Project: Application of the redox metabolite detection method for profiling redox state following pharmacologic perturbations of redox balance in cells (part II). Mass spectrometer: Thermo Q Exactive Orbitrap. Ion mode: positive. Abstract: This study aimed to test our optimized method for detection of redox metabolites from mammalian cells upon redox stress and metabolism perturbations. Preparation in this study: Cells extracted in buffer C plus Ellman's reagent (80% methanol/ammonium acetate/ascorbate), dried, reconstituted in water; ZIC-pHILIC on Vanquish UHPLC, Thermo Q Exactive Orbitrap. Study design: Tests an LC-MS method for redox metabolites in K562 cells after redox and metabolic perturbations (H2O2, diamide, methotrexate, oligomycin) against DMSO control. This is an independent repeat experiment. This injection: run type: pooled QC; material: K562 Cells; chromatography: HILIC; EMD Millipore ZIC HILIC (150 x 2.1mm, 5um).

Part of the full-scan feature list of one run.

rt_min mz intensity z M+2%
2.38 770.564 1.1e5 - -
2.38 152.128 1.0e5 - -
2.38 513.356 1.0e5 - -
2.38 251.185 9.8e4 - -
2.38 839.627 9.8e4 - -
2.38 841.646 9.2e4 - -
2.38 125.036 8.3e4 - -
2.38 82.731 7.5e4 - -
2.42 448.362 2.7e5 - -
2.42 358.232 1.5e5 - -
2.42 173.201 1.3e5 - -
2.42 372.065 1.2e5 - -
2.42 741.525 8.8e4 - -
2.42 115.094 8.4e4 - -
2.45 431.383 2.7e5 - -
2.45 267.144 2.6e5 - -
2.45 214.107 1.4e5 - -
2.45 183.149 1.2e5 - -
2.45 139.086 1.0e5 - -
2.49 127.039 7.5e5 - -
2.49 279.158 2.1e5 - -
2.49 83.060 1.9e5 - -
2.49 167.081 1.9e5 - -
2.49 799.541 1.6e5 - -
2.49 313.142 1.4e5 - -
2.49 116.070 1.3e5 - -
2.49 100.112 1.1e5 - -
2.49 184.096 9.6e4 - -
2.49 182.165 9.5e4 - -
2.49 868.674 8.8e4 - -
2.49 172.152 8.7e4 - -
2.49 252.997 7.5e4 - -
2.52 152.047 5.0e5 - -
2.52 197.080 3.6e5 - -
2.52 125.107 2.8e5 - -
2.52 123.091 2.3e5 - -
2.52 158.165 1.7e5 - -
2.52 154.044 1.6e5 - -
2.52 169.133 1.6e5 - -
2.52 178.086 1.4e5 - -
2.52 250.999 1.2e5 - -
2.52 285.199 1.2e5 - -
2.52 172.096 1.1e5 - -
2.52 208.096 1.0e5 - -
2.52 732.580 9.4e4 - -
2.52 742.534 9.2e4 - -
2.52 437.046 6.6e4 - -
2.56 339.263 7.5e5 - -
2.56 515.168 5.8e5 - -
2.56 181.026 3.9e5 - -
2.56 428.274 2.5e5 - -
2.56 129.138 1.7e5 - -
2.56 212.212 1.2e5 - -
2.56 183.078 1.1e5 - -
2.56 198.052 1.1e5 - -
2.56 795.570 1.0e5 1 -
2.56 312.325 9.6e4 - -
2.56 203.183 9.5e4 - -
2.56 123.055 9.2e4 - -
2.56 159.117 7.5e4 - -
2.60 189.098 5.1e5 - -
2.60 356.278 2.4e5 - -
2.60 339.344 1.7e5 - -
2.60 91.054 1.4e5 - -
2.60 146.980 1.4e5 - -
2.60 123.040 1.1e5 - -
2.60 482.404 9.9e4 - -
2.60 284.933 8.5e4 - -
2.63 93.037 5.9e5 - -
2.63 172.115 3.1e5 - -
2.63 125.071 2.9e5 - -
2.63 76.039 1.3e5 - -
2.63 304.138 1.0e5 - -
2.63 217.107 9.4e4 - -
2.67 72.044 8.5e5 - -
2.67 196.154 7.8e5 - -
2.67 260.185 5.3e5 - -
2.67 89.059 5.1e5 - -
2.67 170.044 3.1e5 - -
2.67 229.154 2.5e5 - -
2.67 333.333 1.9e5 - -
2.67 171.138 1.7e5 - -
2.67 251.123 1.6e5 - -
2.67 440.266 1.5e5 - -
2.67 72.081 1.4e5 - -
2.67 161.096 1.4e5 - -
2.67 250.050 1.3e5 - -
2.67 620.434 1.2e5 - -
2.67 214.252 9.9e4 - -
2.67 149.117 7.2e4 - -
2.70 157.133 5.3e5 - -
2.70 431.035 3.6e5 - -
2.70 402.357 2.8e5 - -
2.70 206.138 1.7e5 - -
2.70 145.170 1.6e5 - -
2.70 100.075 1.5e5 - -
2.70 314.180 1.4e5 - -
2.70 372.097 1.4e5 - -
2.74 130.055 4.4e5 - -
2.74 187.126 2.1e5 - -
2.74 211.107 2.1e5 - -
2.74 244.263 1.5e5 - -
2.74 87.623 1.5e5 - -
2.78 210.196 6.7e5 - -
2.78 74.098 5.3e5 - -
2.78 198.104 4.7e5 - -
2.78 304.197 3.5e5 - -
2.78 86.071 3.2e5 - -
2.78 296.098 2.8e5 - -
2.78 174.803 2.4e5 - -
2.78 304.270 1.9e5 - -
2.78 74.060 1.5e5 - -
2.78 300.201 1.4e5 - -
2.81 131.058 1.1e6 - -
2.81 213.074 4.8e5 - -
2.81 462.145 2.3e5 - -
2.81 90.055 1.8e5 - -
2.81 402.176 1.6e5 - -
2.85 175.056 7.7e5 - -
2.85 175.105 5.3e5 - -
2.85 175.102 4.3e5 - -
2.85 103.074 3.0e5 - -
2.85 249.204 2.6e5 - -
2.85 130.100 2.5e5 - -
2.85 130.021 2.0e5 - -
2.88 116.107 3.6e5 - -
2.88 249.184 3.0e5 - -
2.88 187.126 2.4e5 - -
2.88 152.043 2.1e5 - -
2.92 79.002 7.4e5 - -
2.92 178.122 3.5e5 - -
2.92 360.361 3.2e5 - -
2.96 202.180 7.2e5 - -
2.96 332.330 7.0e5 - -
2.96 155.081 6.3e5 - -
2.96 836.583 5.5e5 - -
2.96 83.060 4.8e5 - -
2.96 158.034 3.5e5 - -
2.96 536.165 3.5e5 - -
2.96 431.383 3.3e5 - -
2.96 304.299 3.3e5 - -
2.96 448.362 3.1e5 - -
2.96 420.318 2.9e5 - -
2.96 409.182 2.8e5 - -
2.96 192.069 2.1e5 - -
2.99 79.025 1.0e6 - -
2.99 79.028 8.4e5 - -
2.99 79.026 8.3e5 - -
2.99 425.137 7.0e5 1 -
2.99 180.065 5.4e5 - -
2.99 79.033 3.3e5 - -
2.99 692.556 3.1e5 - -
2.99 105.033 2.9e5 - -
2.99 83.016 2.9e5 - -
2.99 156.065 2.7e5 - -
2.99 275.105 2.5e5 - -
2.99 279.101 2.3e5 - -
2.99 250.050 2.0e5 - -
2.99 850.564 2.0e5 - -
2.99 353.120 1.8e5 - -
2.99 560.469 1.6e5 - -
3.03 339.263 9.7e5 1 -
3.03 190.050 6.7e5 - -
3.03 268.959 5.9e5 - -
3.03 174.055 5.8e5 - -
3.03 197.015 5.5e5 - -
3.03 120.048 5.3e5 - -
3.03 124.052 2.9e5 - -
3.03 144.065 2.4e5 - -
3.03 163.133 2.4e5 - -
3.03 391.283 2.3e5 - -
3.03 131.162 2.3e5 - -
3.03 75.093 1.9e5 - -
3.03 187.096 1.9e5 - -
3.03 464.373 1.9e5 - -
3.03 116.070 1.3e5 - -
3.06 129.075 6.6e5 - -
3.06 234.076 5.4e5 - -
3.06 331.001 3.3e5 - -
3.06 809.587 2.5e5 - -
3.06 358.232 2.3e5 - -
3.06 330.165 2.2e5 - -
3.06 244.263 2.0e5 - -
3.06 79.030 1.9e5 - -
3.06 215.138 1.9e5 - -
3.06 219.174 1.5e5 - -
3.06 730.536 1.3e5 - -
3.10 263.095 8.3e5 - -
3.10 246.156 4.5e5 - -
3.10 170.092 4.1e5 - -
3.10 172.115 3.7e5 - -
3.10 252.108 3.6e5 - -
3.10 268.175 3.6e5 - -
3.10 428.274 2.7e5 - -
3.10 412.152 2.5e5 - -
3.10 436.341 2.3e5 - -
3.10 773.621 2.1e5 - -
3.10 246.152 2.0e5 - -
3.10 129.138 2.0e5 - -
3.10 716.556 1.9e5 - -
3.10 85.028 1.9e5 - -
3.10 754.531 1.9e5 - -
3.10 103.955 1.8e5 - -
3.10 719.539 1.5e5 - -
3.10 292.165 1.4e5 - -
3.10 119.085 1.2e5 - -
3.13 146.980 7.0e5 - -
3.13 179.103 2.9e5 - -
3.13 367.095 2.4e5 - -
3.13 149.013 1.9e5 - -
3.13 693.560 1.1e5 - -
3.13 86.060 1.0e5 - -
3.13 632.169 8.9e4 - -
3.13 415.041 8.4e4 - -
3.17 813.681 3.9e5 1 -
3.17 399.026 3.8e5 - -
3.17 774.632 2.3e5 1 -
3.17 184.181 2.2e5 - -
3.17 811.666 2.2e5 - -
3.17 144.138 2.1e5 - -
3.17 816.641 2.1e5 - -
3.17 721.590 2.0e5 - -
3.17 84.620 1.9e5 - -
3.17 772.582 1.9e5 - -
3.17 304.084 1.9e5 - -
3.17 321.056 1.9e5 - -
3.17 74.094 1.8e5 - -
3.17 775.601 1.8e5 - -
3.17 194.117 1.7e5 - -
3.17 128.070 1.6e5 - -
3.17 836.613 1.5e5 - -
3.17 690.540 1.3e5 - -
3.17 87.399 1.3e5 - -
3.17 104.082 1.3e5 - -
3.17 183.078 1.3e5 - -
3.17 460.268 1.2e5 - -
3.17 103.131 1.1e5 - -
3.17 90.091 1.1e5 - -
3.17 111.091 1.1e5 - -
3.17 800.613 9.2e4 - -
3.17 393.019 8.3e4 - -
3.21 377.044 3.1e5 - -
3.21 400.120 2.6e5 - -
3.21 279.158 2.0e5 - -
3.21 785.585 2.0e5 - -
3.21 239.175 1.8e5 - -
3.21 154.044 1.6e5 - -
3.21 72.081 1.6e5 - -
3.21 768.586 1.4e5 - -
3.21 161.092 1.2e5 - -
3.21 270.154 1.2e5 - -
3.21 253.127 1.1e5 - -
3.21 298.185 1.1e5 - -
3.21 794.602 1.0e5 - -
3.21 211.199 9.6e4 - -
3.21 750.539 9.5e4 - -
3.21 476.394 9.2e4 - -
3.21 368.424 8.3e4 - -
3.21 240.180 7.7e4 - -
3.24 141.066 1.5e5 - -
3.24 184.073 1.5e5 - -
3.24 770.602 1.4e5 1 -
3.24 126.066 1.3e5 - -
3.24 79.040 1.2e5 - -
3.24 227.175 1.1e5 - -
3.24 235.169 1.1e5 - -
3.24 212.212 1.1e5 - -
3.24 203.183 1.0e5 - -
3.24 813.618 9.7e4 - -
3.24 81.394 7.1e4 - -
3.28 272.112 5.2e5 1 -
3.28 152.047 5.0e5 - -
3.28 269.138 4.7e5 - -
3.28 113.071 3.2e5 - -
3.28 244.154 2.6e5 - -
3.28 504.887 2.0e5 - -
3.28 204.123 2.0e5 - -
3.28 736.574 1.6e5 - -
3.28 705.582 1.6e5 - -
3.28 161.096 1.5e5 - -
3.28 374.062 1.4e5 - -
3.28 158.165 1.4e5 - -
3.28 197.103 1.2e5 - -
3.28 537.165 1.2e5 - -
3.28 474.378 1.1e5 - -
3.28 125.036 1.1e5 - -
3.28 162.076 1.1e5 - -
3.28 383.399 1.1e5 - -
3.28 760.653 9.5e4 - -
3.28 251.185 9.4e4 - -
3.28 126.055 9.0e4 - -
3.28 152.128 8.0e4 - -
3.28 281.294 7.7e4 - -
3.28 100.075 6.9e4 - -
3.28 372.100 6.6e4 - -
3.31 482.905 5.5e5 1 19
3.31 277.198 3.6e5 - -
3.31 226.180 2.6e5 - -
3.31 314.195 1.7e5 - -
3.31 244.190 1.6e5 - -
3.31 360.362 1.6e5 - -
3.31 498.879 1.5e5 - -
3.31 141.138 1.4e5 - -
3.31 421.335 1.3e5 - -
3.31 731.603 1.0e5 - -
3.31 482.404 8.3e4 - -
3.31 119.089 7.3e4 - -
3.31 611.183 7.0e4 - -
3.35 234.133 4.1e5 - -
3.35 433.330 2.4e5 - -
3.35 177.127 1.8e5 - -
3.35 145.170 1.3e5 - -
3.35 234.185 1.0e5 - -
3.35 312.227 8.7e4 - -
3.35 472.276 8.2e4 - -
3.35 104.082 7.2e4 - -
3.35 708.510 5.8e4 - -
3.35 285.180 5.4e4 - -
3.39 414.168 3.7e5 - -
3.39 173.103 2.2e5 - -
3.39 252.053 1.9e5 - -
3.39 171.138 1.7e5 - -
3.39 159.149 1.5e5 - -
3.39 127.039 1.5e5 - -
3.39 264.202 1.4e5 - -
3.39 123.040 1.2e5 - -
3.39 513.356 1.1e5 - -
3.39 932.830 9.5e4 - -
3.39 160.133 7.1e4 - -
3.42 709.195 3.5e5 - -
3.42 472.914 3.3e5 - -
3.42 249.184 2.8e5 - -
3.42 122.096 2.4e5 - -
3.42 391.072 2.1e5 - -
3.42 339.344 1.7e5 - -
3.42 172.096 1.5e5 - -
3.42 158.117 1.2e5 - -
3.42 143.154 1.1e5 - -
3.42 804.987 8.4e4 - -
3.42 911.848 7.9e4 - -
3.42 218.138 7.7e4 - -
3.42 212.143 5.6e4 - -
3.46 375.097 9.6e5 1 -
3.46 153.066 2.1e5 - -
3.46 228.232 2.0e5 - -
3.46 147.076 1.7e5 - -
3.46 279.133 1.4e5 - -
3.46 273.183 1.2e5 - -
3.46 233.092 7.2e4 - -
3.46 209.153 6.0e4 - -
3.49 426.204 3.0e5 - -
3.49 167.081 2.4e5 - -
3.49 191.164 2.0e5 - -
3.49 331.108 1.6e5 - -
3.49 532.384 1.5e5 - -
3.49 217.121 1.4e5 - -
3.49 710.198 1.4e5 - -
3.49 233.150 1.3e5 - -
3.49 286.102 1.3e5 - -
3.49 240.142 1.3e5 - -
3.49 619.162 1.2e5 - -
3.49 304.247 1.2e5 - -
3.49 664.460 1.1e5 - -
3.49 399.249 1.1e5 - -
3.49 600.058 8.7e4 - -
3.49 215.138 8.5e4 - -
3.49 538.162 8.4e4 - -
3.53 229.154 3.6e5 - -
3.53 310.129 3.3e5 - -
3.53 474.044 2.3e5 - -
3.53 245.149 2.1e5 - -
3.53 146.027 2.0e5 - -
3.53 154.061 1.7e5 - -
3.53 916.830 1.4e5 - -
3.53 344.181 1.1e5 - -
3.53 477.151 1.1e5 - -
3.53 179.106 1.1e5 - -
3.53 422.976 1.0e5 - -
3.53 468.034 9.2e4 - -
3.53 91.054 9.2e4 - -
3.56 900.857 7.4e5 - -
3.56 121.039 5.3e5 - -
3.56 662.020 5.2e5 - -
3.56 902.855 2.3e5 - -
3.56 910.847 2.2e5 - -
3.56 399.126 1.7e5 - -
3.56 142.086 1.5e5 - -
3.56 125.084 1.1e5 - -
3.56 690.213 1.0e5 - -
3.56 708.542 8.9e4 - -
3.56 192.138 5.8e4 - -
3.60 134.060 8.6e5 - -
3.60 599.056 4.1e5 - -
3.60 139.050 3.6e5 - -
3.60 411.943 3.4e5 - -
3.60 171.078 3.3e5 - -
3.60 124.075 3.0e5 - -
3.60 232.142 1.8e5 - -
3.60 620.435 1.3e5 - -
3.60 126.055 9.9e4 - -
